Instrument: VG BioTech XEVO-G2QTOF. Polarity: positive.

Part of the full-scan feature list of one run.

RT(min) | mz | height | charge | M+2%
0.39 | 97.969 | 5.8e1 | - | -
0.82 | 122.924 | 1.9e3 | - | -
0.87 | 84.044 | 6.2e2 | - | -
0.95 | 381.079 | 1.6e3 | - | -
1.00 | 76.019 | 1.4e2 | - | -
1.00 | 233.063 | 1.1e2 | - | -
1.00 | 308.086 | 2.0e2 | - | -
1.00 | 142.033 | 9.9e1 | - | -
1.11 | 162.022 | 1.8e2 | - | -
1.12 | 76.023 | 7.2e1 | - | -
1.13 | 233.066 | 4.2e1 | - | -
1.14 | 144.012 | 2.2e1 | - | -
1.15 | 179.050 | 1.1e2 | - | -
1.16 | 116.016 | 1.2e2 | - | -
1.33 | 84.045 | 6.4e1 | - | -
1.37 | 309.095 | 1.1e2 | - | -
1.38 | 233.061 | 2.8e2 | - | -
1.38 | 130.049 | 1.1e2 | - | -
1.39 | 308.093 | 7.7e2 | - | -
1.39 | 162.021 | 3.2e2 | - | -
1.39 | 76.020 | 1.7e2 | - | -
1.39 | 233.056 | 1.7e2 | - | -
1.39 | 142.034 | 1.5e2 | - | -
1.39 | 116.015 | 1.3e2 | - | -
1.40 | 179.048 | 7.9e2 | 1 | -
1.40 | 142.027 | 6.8e1 | - | -
1.40 | 76.015 | 2.3e1 | - | -
1.41 | 144.012 | 1.2e2 | - | -
1.41 | 84.045 | 1.5e2 | - | -
1.50 | 111.003 | 9.7e1 | - | -
1.51 | 68.997 | 1.1e2 | - | -
1.59 | 130.052 | 1.0e2 | - | -
1.60 | 84.042 | 6.8e1 | - | -
1.83 | 86.094 | 2.6e2 | - | -
1.88 | 132.100 | 1.6e2 | - | -
1.89 | 86.097 | 4.1e2 | - | -
2.16 | 145.028 | 7.0e1 | - | -
2.17 | 89.039 | 1.2e2 | - | -
2.21 | 163.038 | 1.3e3 | 1 | -
2.21 | 251.138 | 1.2e3 | - | -
2.21 | 89.106 | 3.1e2 | - | -
2.21 | 145.031 | 2.6e2 | - | -
2.21 | 117.032 | 2.1e2 | 1 | -
2.22 | 164.039 | 1.4e2 | - | -
2.23 | 234.113 | 2.8e2 | - | -
2.23 | 135.044 | 2.4e2 | - | -
2.23 | 72.081 | 1.9e2 | - | -
2.23 | 145.027 | 2.6e2 | - | -
2.23 | 117.036 | 2.0e2 | - | -
2.23 | 107.046 | 4.8e1 | - | -
2.23 | 252.138 | 1.8e2 | - | -
2.27 | 103.053 | 2.2e2 | - | -
2.27 | 121.083 | 2.2e2 | - | -
2.28 | 120.080 | 2.3e3 | - | -
2.29 | 166.084 | 5.2e2 | - | -
2.42 | 135.042 | 2.7e2 | - | -
2.42 | 117.033 | 3.7e2 | - | -
2.42 | 135.044 | 4.6e2 | - | -
2.42 | 235.120 | 1.2e2 | - | -
2.42 | 115.087 | 6.0e1 | - | -
2.43 | 89.107 | 3.4e2 | - | -
2.43 | 146.036 | 4.7e1 | - | -
2.43 | 163.037 | 2.4e3 | - | -
2.43 | 251.139 | 2.2e3 | - | -
2.43 | 107.047 | 7.8e1 | - | -
2.44 | 145.028 | 5.7e2 | - | -
2.44 | 234.107 | 3.8e2 | - | -
2.44 | 72.081 | 2.1e2 | - | -
2.44 | 89.040 | 2.1e2 | - | -
2.45 | 135.048 | 1.9e2 | - | -
2.45 | 146.028 | 3.7e1 | - | -
2.45 | 252.137 | 1.7e2 | - | -
2.52 | 147.045 | 1.2e2 | - | -
2.69 | 117.032 | 1.5e2 | - | -
2.69 | 265.157 | 5.9e2 | - | -
2.69 | 145.028 | 2.9e2 | - | -
2.74 | 517.132 | 1.4e2 | - | -
2.75 | 163.039 | 1.2e2 | - | -
2.75 | 157.051 | 8.6e1 | - | -
2.76 | 691.203 | 1.2e2 | - | -
2.81 | 146.060 | 3.8e2 | - | -
2.85 | 157.051 | 9.3e1 | - | -
2.85 | 517.141 | 1.4e2 | - | -
2.85 | 711.208 | 2.4e1 | - | -
2.86 | 111.041 | 2.4e1 | - | -
2.86 | 163.038 | 8.2e2 | 1 | -
2.86 | 709.198 | 2.8e2 | - | -
2.86 | 499.118 | 2.2e2 | - | -
2.86 | 341.073 | 3.7e1 | - | -
2.87 | 691.178 | 2.2e2 | 1 | -
2.87 | 325.070 | 1.3e2 | - | -
2.88 | 337.092 | 1.6e2 | - | -
2.88 | 500.126 | 1.3e2 | - | -
2.88 | 710.183 | 9.3e1 | - | -
2.88 | 341.057 | 3.8e1 | - | -
2.88 | 447.110 | 4.9e2 | - | -
2.88 | 691.192 | 2.1e2 | 1 | -
2.88 | 517.130 | 8.0e1 | - | -
2.89 | 448.123 | 1.1e2 | - | -
2.89 | 295.052 | 7.4e1 | - | -
2.90 | 297.068 | 1.2e2 | - | -
2.90 | 325.077 | 6.5e1 | - | -
2.91 | 448.100 | 5.6e1 | - | -
2.95 | 303.048 | 8.4e2 | - | -
2.97 | 465.117 | 1.3e2 | - | -
3.08 | 89.038 | 1.0e3 | 1 | -
3.08 | 107.051 | 1.9e2 | - | -
3.08 | 165.040 | 4.8e1 | - | -
3.10 | 163.038 | 5.9e3 | - | -
3.10 | 145.027 | 2.4e3 | 1 | -
3.10 | 135.044 | 1.8e3 | - | -
3.10 | 117.033 | 1.6e3 | - | -
3.10 | 107.048 | 1.8e2 | - | -
3.10 | 79.053 | 9.0e1 | - | -
3.10 | 77.039 | 8.0e1 | - | -
3.10 | 165.045 | 7.4e1 | - | -
3.12 | 89.043 | 1.7e2 | - | -
3.12 | 118.038 | 7.2e1 | - | -
3.14 | 147.043 | 1.1e2 | - | -
3.23 | 117.032 | 7.9e1 | - | -
3.24 | 145.030 | 1.6e2 | - | -
3.40 | 145.027 | 8.3e2 | 1 | -
3.40 | 117.032 | 5.9e2 | 1 | -
3.40 | 164.046 | 2.3e2 | - | -
3.40 | 163.038 | 2.3e3 | 1 | -
3.40 | 135.043 | 5.9e2 | 1 | -
3.40 | 79.055 | 5.8e1 | - | -
3.41 | 89.038 | 4.2e2 | - | -
3.46 | 240.159 | 9.4e2 | - | -
3.46 | 140.108 | 4.1e2 | - | -
3.53 | 86.096 | 1.2e3 | 1 | -
3.53 | 235.180 | 1.5e3 | 1 | -
3.54 | 236.176 | 2.1e2 | - | -
3.57 | 87.098 | 6.1e1 | - | -
3.64 | 935.236 | 1.3e2 | - | -
3.64 | 179.045 | 6.4e1 | - | -
3.65 | 932.243 | 1.8e3 | - | -
3.65 | 803.215 | 2.2e2 | - | -
3.65 | 933.258 | 6.0e2 | - | -
3.66 | 934.244 | 3.6e2 | 1 | -
3.66 | 857.224 | 4.6e1 | - | -
3.66 | 804.217 | 1.4e2 | - | -
3.66 | 852.290 | 1.0e2 | - | -
3.66 | 853.277 | 6.1e1 | - | -
3.67 | 803.185 | 3.3e2 | - | -
3.67 | 852.323 | 4.3e1 | - | -
3.68 | 639.125 | 9.0e1 | - | -
3.68 | 852.266 | 1.4e2 | - | -
3.69 | 933.246 | 8.3e2 | - | -
3.69 | 834.284 | 1.0e2 | - | -
3.69 | 933.231 | 5.7e2 | - | -
3.70 | 935.263 | 6.6e1 | - | -
3.71 | 641.123 | 3.8e1 | - | -
3.72 | 743.238 | 9.8e1 | - | -
3.72 | 179.045 | 9.3e1 | - | -
3.72 | 689.231 | 1.7e2 | - | -
3.73 | 919.244 | 1.4e2 | - | -
3.73 | 819.301 | 5.0e1 | - | -
3.73 | 475.182 | 4.9e1 | - | -
3.73 | 819.276 | 1.0e2 | - | -
3.74 | 916.246 | 2.8e3 | 1 | -
3.74 | 525.157 | 9.7e1 | - | -
3.74 | 493.189 | 1.4e2 | - | -
3.74 | 836.287 | 1.3e2 | - | -
3.74 | 623.114 | 1.1e2 | - | -
3.75 | 920.235 | 4.1e1 | - | -
3.79 | 224.163 | 1.5e3 | 1 | -
3.80 | 124.112 | 5.6e2 | - | -
3.80 | 93.068 | 1.0e2 | - | -
3.80 | 91.055 | 7.3e1 | - | -
3.92 | 303.050 | 2.8e3 | 1 | -
3.92 | 611.155 | 3.7e2 | - | -
3.92 | 465.094 | 1.7e2 | - | -
3.92 | 466.087 | 4.7e1 | - | -
3.93 | 611.181 | 1.8e2 | - | -
3.93 | 466.111 | 6.3e1 | - | -
3.93 | 465.111 | 1.1e2 | - | -
3.94 | 85.027 | 7.4e1 | - | -
4.01 | 288.065 | 5.8e1 | - | -
4.01 | 287.054 | 4.0e2 | - | -
4.01 | 581.150 | 1.0e2 | - | -
4.08 | 137.023 | 2.2e2 | - | -
4.09 | 303.050 | 3.5e3 | - | -
4.10 | 153.010 | 1.1e2 | - | -
4.11 | 135.043 | 1.0e2 | - | -
4.12 | 287.054 | 1.6e4 | 1 | 3
4.12 | 449.108 | 4.0e3 | 1 | 7
4.12 | 153.017 | 2.4e2 | - | -
4.12 | 286.055 | 3.7e1 | - | -
4.13 | 153.022 | 1.5e2 | - | -
4.16 | 289.059 | 1.3e2 | - | -
4.19 | 449.102 | 3.7e2 | - | -
4.24 | 449.088 | 4.2e1 | - | -
4.29 | 493.175 | 8.6e1 | - | -
4.29 | 609.162 | 5.3e2 | - | -
4.44 | 648.202 | 3.8e2 | 1 | -
4.44 | 648.208 | 4.0e2 | - | -
4.51 | 272.063 | 2.1e2 | - | -
4.57 | 301.069 | 4.7e2 | - | -
4.59 | 464.123 | 8.3e1 | - | -
